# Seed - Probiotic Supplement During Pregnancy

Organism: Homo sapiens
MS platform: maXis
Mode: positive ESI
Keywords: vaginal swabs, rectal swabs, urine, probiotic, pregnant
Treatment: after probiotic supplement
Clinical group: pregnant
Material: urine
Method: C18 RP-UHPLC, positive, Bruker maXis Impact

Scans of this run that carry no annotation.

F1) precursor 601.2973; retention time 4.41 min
| m/z | Rel. Int. |
| ----- | ----- |
| 135.1173 | 3 |
| 141.0186 | 14 |
| 147.1178 | 3 |
| 149.1320 | 11 |
| 159.0297 | 6 |
| 161.0961 | 4 |
| 243.1754 | 5 |
| 253.1945 | 9 |
| 265.1981 | 4 |
| 269.1917 | 8 |
| 271.2059 | 43 |
| 272.2095 | 10 |
| 283.2058 | 12 |
| 287.2020 | 5 |
| 289.2165 | 3 |
| 293.1900 | 6 |
| 295.2074 | 7 |
| 299.2019 | 7 |
| 301.2161 | 4 |
| 311.2002 | 14 |
| 312.2083 | 5 |
| 313.2161 | 23 |
| 314.2212 | 3 |
| 317.2105 | 6 |
| 329.2116 | 55 |
| 330.2145 | 12 |
| 331.2275 | 73 |
| 332.2299 | 11 |
| 347.2214 | 100 |
| 348.2257 | 24 |
| 349.2345 | 11 |
| 350.2411 | 2 |
| 365.2331 | 11 |
| 366.2349 | 3 |
| 371.2565 | 3 |
| 489.2527 | 5 |

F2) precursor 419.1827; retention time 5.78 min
| m/z | Rel. Int. |
| ----- | ----- |
| 146.9816 | 14 |
| 321.1407 | 9 |
| 419.1829 | 100 |

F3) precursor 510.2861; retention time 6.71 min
| m/z | Rel. Int. |
| ----- | ----- |
| 453.2118 | 26 |
| 510.2854 | 100 |

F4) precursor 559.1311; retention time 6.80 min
| m/z | Rel. Int. |
| ----- | ----- |
| 223.0602 | 3 |
| 225.0607 | 3 |
| 254.9431 | 2 |
| 287.0076 | 4 |
| 355.0700 | 3 |
| 357.0688 | 7 |
| 559.1320 | 100 |

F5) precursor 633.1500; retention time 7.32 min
| m/z | Rel. Int. |
| ----- | ----- |
| 133.0887 | 1 |
| 207.0331 | 1 |
| 223.0644 | 3 |
| 224.0641 | 1 |
| 225.0597 | 2 |
| 227.0386 | 1 |
| 266.9936 | 1 |
| 268.9953 | 1 |
| 281.0542 | 1 |
| 283.0509 | 1 |
| 285.0071 | 1 |
| 286.0115 | 1 |
| 287.0073 | 2 |
| 288.0040 | 1 |
| 297.0871 | 1 |
| 299.0616 | 1 |
| 300.0668 | 1 |
| 301.0598 | 2 |
| 343.0222 | 1 |
| 355.0707 | 3 |
| 356.0742 | 3 |
| 357.0696 | 6 |
| 358.0663 | 2 |
| 359.0269 | 1 |
| 361.0255 | 2 |
| 371.1048 | 1 |
| 372.0984 | 1 |
| 373.0988 | 2 |
| 375.0783 | 1 |
| 431.0920 | 1 |
| 633.1507 | 100 |

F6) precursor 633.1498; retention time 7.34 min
| m/z | Rel. Int. |
| ----- | ----- |
| 223.0624 | 5 |
| 224.0644 | 3 |
| 225.0604 | 3 |
| 267.9968 | 2 |
| 268.9936 | 2 |
| 286.0108 | 3 |
| 287.0048 | 5 |
| 300.0674 | 2 |
| 301.0635 | 2 |
| 343.0108 | 2 |
| 355.0749 | 4 |
| 356.0755 | 4 |
| 357.0658 | 10 |
| 358.0638 | 4 |
| 374.0947 | 2 |
| 633.1496 | 100 |

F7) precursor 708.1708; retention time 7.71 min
| m/z | Rel. Int. |
| ----- | ----- |
| 223.0653 | 6 |
| 225.0638 | 3 |
| 281.0510 | 3 |
| 282.0553 | 4 |
| 283.0496 | 4 |
| 287.0036 | 6 |
| 301.0612 | 3 |
| 343.0176 | 3 |
| 344.0245 | 3 |
| 355.0704 | 6 |
| 356.0694 | 6 |
| 357.0688 | 13 |
| 358.0710 | 9 |
| 359.0710 | 4 |
| 360.0267 | 4 |
| 362.0262 | 2 |
| 373.0977 | 3 |
| 374.1028 | 4 |
| 431.0841 | 3 |
| 448.1216 | 2 |
| 708.1711 | 100 |

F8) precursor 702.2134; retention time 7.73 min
| m/z | Rel. Int. |
| ----- | ----- |
| 73.0464 | 9 |
| 147.0657 | 4 |
| 149.0443 | 9 |
| 167.0556 | 6 |
| 207.0332 | 6 |
| 223.0638 | 42 |
| 224.0647 | 9 |
| 225.0441 | 16 |
| 226.0454 | 4 |
| 266.9996 | 14 |
| 267.9987 | 4 |
| 281.0514 | 20 |
| 282.0518 | 5 |
| 283.0508 | 3 |
| 285.0103 | 27 |
| 286.0096 | 7 |
| 297.0829 | 10 |
| 299.0623 | 37 |
| 300.0630 | 10 |
| 301.0602 | 5 |
| 341.0179 | 22 |
| 342.0184 | 6 |
| 343.0177 | 5 |
| 355.0702 | 100 |
| 356.0706 | 34 |
| 357.0695 | 17 |
| 359.0292 | 34 |
| 360.0293 | 9 |
| 361.0265 | 7 |
| 371.1003 | 23 |
| 372.1016 | 9 |
| 373.0948 | 4 |
| 429.0887 | 21 |
| 430.0920 | 9 |
| 431.0891 | 5 |
| 445.1188 | 5 |

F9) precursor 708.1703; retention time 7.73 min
| m/z | Rel. Int. |
| ----- | ----- |
| 149.0450 | 3 |
| 223.0636 | 9 |
| 224.0658 | 3 |
| 225.0616 | 6 |
| 227.0356 | 2 |
| 268.0003 | 4 |
| 268.9947 | 4 |
| 281.0501 | 3 |
| 283.0493 | 3 |
| 285.0120 | 4 |
| 286.0110 | 3 |
| 287.0075 | 4 |
| 299.0646 | 3 |
| 300.0640 | 5 |
| 301.0600 | 8 |
| 303.0607 | 2 |
| 341.0190 | 3 |
| 342.0157 | 3 |
| 343.0130 | 4 |
| 344.0113 | 2 |
| 355.0710 | 9 |
| 356.0699 | 13 |
| 357.0698 | 14 |
| 358.0677 | 13 |
| 359.0660 | 4 |
| 360.0291 | 5 |
| 361.0268 | 7 |
| 362.0242 | 2 |
| 371.0956 | 2 |
| 372.1045 | 3 |
| 373.1008 | 5 |
| 374.0982 | 3 |
| 431.0906 | 3 |
| 432.0893 | 3 |
| 448.1122 | 2 |
| 708.1693 | 100 |

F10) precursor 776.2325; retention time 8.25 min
| m/z | Rel. Int. |
| ----- | ----- |
| 73.0471 | 6 |
| 91.0578 | 3 |
| 149.0438 | 10 |
| 207.0320 | 4 |
| 223.0627 | 32 |
| 224.0626 | 5 |
| 225.0393 | 6 |
| 266.9986 | 9 |
| 268.0004 | 3 |
| 281.0505 | 21 |
| 285.0086 | 15 |
| 297.0838 | 8 |
| 298.0838 | 3 |
| 299.0610 | 38 |
| 300.0593 | 11 |
| 301.0598 | 6 |
| 341.0172 | 21 |
| 342.0187 | 8 |
| 343.0124 | 4 |
| 355.0690 | 100 |
| 356.0697 | 31 |
| 357.0692 | 18 |
| 358.0699 | 4 |
| 359.0281 | 28 |
| 360.0302 | 8 |
| 361.0184 | 5 |
| 371.1013 | 30 |
| 372.0991 | 12 |
| 373.0915 | 7 |
| 415.0358 | 6 |
| 429.0865 | 24 |
| 430.0889 | 12 |
| 431.0897 | 6 |
| 445.1177 | 9 |
| 446.1269 | 4 |
| 503.1067 | 4 |

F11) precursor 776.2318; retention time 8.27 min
| m/z | Rel. Int. |
| ----- | ----- |
| 73.0469 | 4 |
| 147.0649 | 5 |
| 149.0441 | 9 |
| 167.0546 | 5 |
| 207.0329 | 4 |
| 223.0633 | 29 |
| 224.0636 | 6 |
| 225.0433 | 9 |
| 266.9984 | 9 |
| 281.0504 | 19 |
| 282.0529 | 4 |
| 285.0091 | 19 |
| 286.0102 | 5 |
| 297.0814 | 11 |
| 299.0617 | 34 |
| 300.0627 | 8 |
| 301.0585 | 5 |
| 341.0178 | 20 |
| 342.0211 | 6 |
| 343.0123 | 4 |
| 355.0699 | 100 |
| 356.0707 | 36 |
| 357.0681 | 19 |
| 358.0666 | 4 |
| 359.0283 | 24 |
| 360.0286 | 9 |
| 361.0264 | 5 |
| 371.1002 | 30 |
| 372.1015 | 13 |
| 373.0966 | 8 |
| 415.0362 | 5 |
| 429.0896 | 22 |
| 430.0887 | 8 |
| 431.0861 | 5 |
| 445.1198 | 7 |
| 446.1170 | 5 |

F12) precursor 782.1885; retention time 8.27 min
| m/z | Rel. Int. |
| ----- | ----- |
| 73.0462 | 7 |
| 149.0443 | 11 |
| 223.0636 | 17 |
| 224.0630 | 14 |
| 225.0568 | 15 |
| 268.9965 | 8 |
| 281.0511 | 14 |
| 282.0490 | 7 |
| 283.0489 | 11 |
| 284.0504 | 8 |
| 285.0089 | 7 |
| 287.0078 | 10 |
| 297.0790 | 7 |
| 299.0612 | 17 |
| 300.0607 | 12 |
| 301.0590 | 21 |
| 302.0599 | 7 |
| 341.0219 | 6 |
| 342.0153 | 8 |
| 343.0159 | 13 |
| 355.0694 | 44 |
| 356.0696 | 45 |
| 357.0678 | 48 |
| 358.0687 | 24 |
| 359.0296 | 8 |
| 359.0670 | 14 |
| 360.0260 | 9 |
| 361.0263 | 16 |
| 362.0253 | 8 |
| 372.1008 | 14 |
| 373.0977 | 13 |
| 374.0991 | 12 |
| 430.0901 | 7 |
| 431.0880 | 16 |
| 432.0863 | 10 |
| 782.1881 | 100 |

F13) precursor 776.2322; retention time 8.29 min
| m/z | Rel. Int. |
| ----- | ----- |
| 73.0466 | 7 |
| 147.0666 | 4 |
| 149.0458 | 11 |
| 167.0550 | 6 |
| 223.0628 | 32 |
| 224.0656 | 9 |
| 225.0436 | 9 |
| 266.9975 | 14 |
| 281.0516 | 29 |
| 282.0521 | 10 |
| 283.0500 | 4 |
| 285.0105 | 23 |
| 286.0126 | 4 |
| 287.0093 | 4 |
| 297.0810 | 11 |
| 299.0612 | 36 |
| 300.0606 | 10 |
| 301.0603 | 5 |
| 341.0181 | 19 |
| 342.0194 | 7 |
| 343.0182 | 6 |
| 355.0692 | 100 |
| 356.0708 | 34 |
| 357.0681 | 22 |
| 358.0700 | 4 |
| 359.0283 | 35 |
| 360.0277 | 8 |
| 361.0284 | 9 |
| 371.1001 | 35 |
| 372.1052 | 11 |
| 373.0995 | 9 |
| 415.0308 | 5 |
| 429.0890 | 25 |
| 430.0880 | 9 |
| 431.0880 | 7 |
| 445.1190 | 9 |

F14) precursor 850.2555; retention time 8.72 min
| m/z | Rel. Int. |
| ----- | ----- |
| 149.0430 | 6 |
| 221.0844 | 4 |
| 223.0638 | 16 |
| 224.0640 | 4 |
| 225.0446 | 8 |
| 239.0948 | 4 |
| 266.9995 | 6 |
| 281.0532 | 10 |
| 282.0514 | 5 |
| 285.0083 | 16 |
| 286.0103 | 3 |
| 297.0812 | 10 |
| 298.0852 | 4 |
| 299.0620 | 23 |
| 300.0614 | 7 |
| 301.0610 | 4 |
| 341.0187 | 13 |
| 342.0167 | 4 |
| 355.0702 | 100 |
| 356.0705 | 33 |
| 357.0680 | 17 |
| 358.0665 | 4 |
| 359.0277 | 23 |
| 360.0294 | 7 |
| 361.0307 | 4 |
| 371.1007 | 37 |
| 372.1018 | 14 |
| 373.0949 | 9 |
| 374.0938 | 4 |
| 415.0351 | 5 |
| 429.0882 | 30 |
| 430.0879 | 11 |
| 431.0891 | 4 |
| 445.1179 | 13 |
| 446.1166 | 5 |
| 503.1098 | 3 |

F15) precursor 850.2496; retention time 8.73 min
| m/z | Rel. Int. |
| ----- | ----- |
| 73.0461 | 5 |
| 149.0448 | 5 |
| 207.0318 | 3 |
| 223.0631 | 22 |
| 224.0656 | 4 |
| 225.0432 | 6 |
| 239.0941 | 4 |
| 267.0001 | 8 |
| 281.0505 | 15 |
| 282.0510 | 5 |
| 285.0095 | 13 |
| 287.0098 | 3 |
| 297.0817 | 9 |
| 298.0814 | 4 |
| 299.0613 | 25 |
| 300.0635 | 7 |
| 301.0587 | 3 |
| 341.0172 | 15 |
| 342.0176 | 4 |
| 355.0697 | 100 |
| 356.0702 | 38 |
| 357.0673 | 18 |
| 358.0663 | 4 |
| 359.0280 | 24 |
| 360.0286 | 7 |
| 361.0268 | 5 |
| 371.1011 | 35 |
| 372.1013 | 16 |
| 373.0973 | 9 |
| 415.0335 | 4 |
| 429.0874 | 24 |
| 430.0899 | 9 |
| 431.0894 | 5 |
| 445.1204 | 12 |
| 446.1201 | 4 |
| 447.1199 | 4 |

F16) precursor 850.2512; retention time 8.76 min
| m/z | Rel. Int. |
| ----- | ----- |
| 73.0462 | 5 |
| 149.0435 | 8 |
| 167.0552 | 4 |
| 207.0332 | 3 |
| 223.0650 | 24 |
| 224.0656 | 4 |
| 225.0564 | 4 |
| 239.0945 | 3 |
| 266.9970 | 9 |
| 267.9957 | 4 |
| 281.0511 | 15 |
| 282.0524 | 9 |
| 285.0117 | 14 |
| 286.0082 | 4 |
| 297.0843 | 5 |
| 299.0622 | 26 |
| 300.0600 | 4 |
| 301.0611 | 3 |
| 341.0167 | 15 |
| 342.0189 | 6 |
| 343.0197 | 3 |
| 355.0702 | 100 |
| 356.0701 | 30 |
| 357.0697 | 21 |
| 359.0299 | 27 |
| 360.0309 | 6 |
| 371.0997 | 34 |
| 372.0999 | 13 |
| 373.0951 | 6 |
| 415.0393 | 4 |
| 429.0905 | 30 |
| 430.0892 | 7 |
| 431.0831 | 5 |
| 445.1225 | 7 |
| 446.1147 | 5 |
| 447.1139 | 3 |

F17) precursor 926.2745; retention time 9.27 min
| m/z | Rel. Int. |
| ----- | ----- |
| 73.0455 | 4 |
| 147.0654 | 3 |
| 149.0425 | 5 |
| 221.0868 | 6 |
| 223.0628 | 19 |
| 224.0652 | 4 |
| 225.0446 | 5 |
| 267.0002 | 9 |
| 281.0520 | 17 |
| 282.0531 | 4 |
| 283.0477 | 4 |
| 285.0090 | 10 |
| 286.0076 | 4 |
| 297.0825 | 5 |
| 299.0618 | 21 |
| 300.0635 | 5 |
| 301.0645 | 5 |
| 341.0169 | 21 |
| 342.0159 | 5 |
| 355.0692 | 100 |
| 356.0711 | 32 |
| 357.0655 | 25 |
| 358.0710 | 7 |
| 359.0277 | 25 |
| 360.0269 | 9 |
| 361.0276 | 8 |
| 371.1035 | 36 |
| 372.1013 | 11 |
| 373.0981 | 9 |
| 415.0344 | 5 |
| 429.0889 | 30 |
| 430.0903 | 14 |
| 431.0871 | 11 |
| 445.1176 | 10 |
| 446.1220 | 5 |
| 447.1117 | 3 |

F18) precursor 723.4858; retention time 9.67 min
| m/z | Rel. Int. |
| ----- | ----- |
| 196.8649 | 2 |
| 256.8275 | 1 |
| 439.1974 | 2 |
| 495.2653 | 15 |
| 496.2672 | 5 |
| 551.3305 | 17 |
| 552.3322 | 6 |
| 607.3939 | 21 |
| 608.3914 | 6 |
| 663.4556 | 10 |
| 664.4604 | 7 |
| 665.4493 | 1 |
| 685.4362 | 100 |
| 686.4394 | 35 |
| 687.4456 | 5 |

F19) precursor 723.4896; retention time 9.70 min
| m/z | Rel. Int. |
| ----- | ----- |
| 256.8210 | 6 |
| 439.1990 | 4 |
| 495.2628 | 14 |
| 551.3262 | 15 |
| 552.3237 | 4 |
| 607.3969 | 10 |
| 608.3976 | 9 |
| 663.4444 | 9 |
| 664.4585 | 5 |
| 685.4363 | 100 |
| 686.4389 | 32 |

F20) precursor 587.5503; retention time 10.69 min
| m/z | Rel. Int. |
| ----- | ----- |
| 90.9747 | 3 |
| 216.9227 | 2 |
| 256.8189 | 2 |
| 587.5483 | 100 |
